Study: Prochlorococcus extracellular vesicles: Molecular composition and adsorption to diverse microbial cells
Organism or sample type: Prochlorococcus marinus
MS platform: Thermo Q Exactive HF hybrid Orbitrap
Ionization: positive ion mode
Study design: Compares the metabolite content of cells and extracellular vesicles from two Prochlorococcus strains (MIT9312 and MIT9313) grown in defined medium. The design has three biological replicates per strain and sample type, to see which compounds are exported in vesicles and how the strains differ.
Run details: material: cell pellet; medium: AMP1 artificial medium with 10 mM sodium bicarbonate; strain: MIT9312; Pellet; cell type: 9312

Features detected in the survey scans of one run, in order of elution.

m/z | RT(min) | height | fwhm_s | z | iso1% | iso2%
165.071 | 11.19 | 5.5e5 | 23 | - | - | -
131.118 | 11.19 | 5.1e5 | 132 | - | - | -
251.124 | 11.19 | 4.3e5 | 9 | - | - | -
243.207 | 11.19 | 2.9e5 | 211 | 1 | 17 | -
106.087 | 11.19 | 2.4e5 | 220 | - | - | -
273.148 | 11.19 | 1.3e5 | 16 | - | - | -
270.148 | 11.19 | 1.2e5 | 15 | - | - | -
358.134 | 11.19 | 9.5e4 | 7 | - | - | -
186.160 | 11.19 | 8.8e4 | 40 | - | - | -
186.124 | 11.19 | 8.1e4 | 118 | - | - | -
353.138 | 11.19 | 6.9e4 | 9 | - | - | -
224.113 | 11.19 | 6.2e4 | 7 | - | - | -
400.244 | 11.19 | 6.0e4 | 24 | - | - | -
581.117 | 11.20 | 4.9e5 | 13 | 1 | 38 | 19
233.113 | 11.20 | 2.8e5 | 10 | - | - | -
194.085 | 11.20 | 2.7e5 | 16 | - | - | -
179.093 | 11.20 | 1.9e5 | 242 | - | - | -
479.055 | 11.20 | 1.9e5 | 16 | - | - | -
871.168 | 11.20 | 1.6e5 | 12 | 1 | 63 | 46
645.105 | 11.20 | 1.5e5 | 13 | 1 | 37 | -
170.129 | 11.20 | 9.9e4 | 90 | - | - | -
168.077 | 11.20 | 8.7e4 | 110 | - | - | -
570.120 | 11.20 | 8.4e4 | 8 | 2 | 88 | -
403.194 | 11.20 | 6.7e4 | 6 | - | - | -
335.083 | 11.20 | 6.5e4 | 13 | - | - | -
597.094 | 11.20 | 6.4e4 | 10 | - | - | -
93.045 | 11.20 | 6.0e4 | 12 | - | - | -
140.045 | 11.20 | 5.9e4 | 17 | - | - | -
111.069 | 11.22 | 4.7e5 | 12 | - | - | -
827.215 | 11.22 | 3.2e5 | 9 | 1 | 45 | 28
313.051 | 11.22 | 2.9e5 | 16 | - | - | -
644.108 | 11.22 | 1.9e5 | 13 | - | - | -
127.050 | 11.22 | 1.5e5 | 117 | - | - | -
865.164 | 11.22 | 1.4e5 | 9 | 1 | 35 | -
181.108 | 11.22 | 1.3e5 | 61 | - | - | -
178.108 | 11.22 | 1.2e5 | 35 | - | - | -
168.069 | 11.22 | 1.1e5 | 17 | - | - | -
172.072 | 11.22 | 1.1e5 | 20 | - | - | -
165.077 | 11.22 | 8.8e4 | 12 | - | - | -
188.093 | 11.22 | 8.1e4 | 110 | - | - | -
144.928 | 11.22 | 6.0e4 | 6 | - | - | -
861.671 | 11.22 | 5.9e4 | 6 | - | - | -
226.122 | 11.22 | 5.8e4 | 9 | - | - | -
169.072 | 11.22 | 5.8e4 | 11 | - | - | -
348.060 | 11.23 | 1.6e5 | 14 | - | - | -
843.192 | 11.23 | 7.8e4 | 6 | - | - | -
96.081 | 11.23 | 6.5e4 | 115 | - | - | -
204.087 | 11.23 | 6.3e4 | 9 | - | - | -
307.043 | 11.25 | 6.1e5 | 10 | 1 | 11 | -
389.087 | 11.25 | 3.6e5 | 11 | - | - | -
575.113 | 11.25 | 1.8e5 | 10 | - | - | -
330.140 | 11.25 | 1.5e5 | 10 | - | - | -
849.687 | 11.25 | 1.5e5 | 8 | - | - | -
252.144 | 11.25 | 1.1e5 | 70 | - | - | -
704.160 | 11.25 | 1.0e5 | 8 | 2 | 92 | -
123.092 | 11.25 | 9.8e4 | 118 | - | - | -
171.088 | 11.25 | 9.6e4 | 33 | - | - | -
620.188 | 11.25 | 9.5e4 | 11 | - | - | -
102.034 | 11.25 | 6.4e4 | 29 | - | - | -
351.088 | 11.25 | 6.4e4 | 13 | - | - | -
857.674 | 11.25 | 6.3e4 | 6 | 2 | 120 | -
190.107 | 11.26 | 5.0e5 | 14 | - | - | -
83.086 | 11.26 | 2.9e5 | 24 | - | - | -
350.093 | 11.26 | 2.7e5 | 17 | - | - | -
134.081 | 11.26 | 2.1e5 | 8 | - | - | -
132.077 | 11.26 | 9.1e4 | 16 | - | - | -
177.051 | 11.26 | 7.0e4 | 12 | - | - | -
124.112 | 11.26 | 6.9e4 | 40 | - | - | -
314.072 | 11.26 | 5.9e4 | 8 | - | - | -
643.106 | 11.28 | 4.1e5 | 13 | - | - | -
434.063 | 11.28 | 1.4e5 | 16 | - | - | -
141.138 | 11.28 | 1.1e5 | 13 | - | - | -
302.072 | 11.28 | 7.2e4 | 10 | - | - | -
241.155 | 11.28 | 6.0e4 | 105 | - | - | -
323.064 | 11.30 | 1.5e5 | 14 | - | - | -
665.088 | 11.30 | 1.1e5 | 14 | 1 | 49 | 46
155.093 | 11.30 | 1.1e5 | 116 | - | - | -
91.055 | 11.30 | 1.0e5 | 50 | - | - | -
219.134 | 11.30 | 1.0e5 | 8 | - | - | -
153.102 | 11.30 | 7.0e4 | 107 | - | - | -
331.049 | 11.31 | 5.3e5 | 17 | 1 | 20 | -
478.053 | 11.31 | 4.9e5 | 16 | - | - | -
202.109 | 11.31 | 1.3e5 | 112 | - | - | -
222.097 | 11.31 | 7.9e4 | 6 | - | - | -
372.062 | 11.31 | 6.6e4 | 13 | - | - | -
132.066 | 11.31 | 6.4e4 | 9 | - | - | -
120.066 | 11.33 | 7.1e5 | 11 | - | - | -
500.035 | 11.33 | 1.6e5 | 9 | 1 | 35 | -
480.051 | 11.33 | 1.3e5 | 16 | - | - | -
103.051 | 11.33 | 6.0e4 | 78 | - | - | -
155.118 | 11.34 | 6.2e4 | 113 | - | - | -
115.123 | 11.36 | 1.4e5 | 65 | - | - | -
353.031 | 11.36 | 1.3e5 | 9 | - | - | -
495.017 | 11.36 | 9.6e4 | 10 | - | - | -
412.055 | 11.36 | 9.0e4 | 15 | - | - | -
152.039 | 11.36 | 6.4e4 | 34 | - | - | -
129.066 | 11.37 | 6.8e5 | 12 | - | - | -
182.092 | 11.37 | 7.1e4 | 109 | - | - | -
141.085 | 11.39 | 7.2e4 | 57 | - | - | -
165.030 | 11.39 | 6.5e4 | 24 | - | - | -
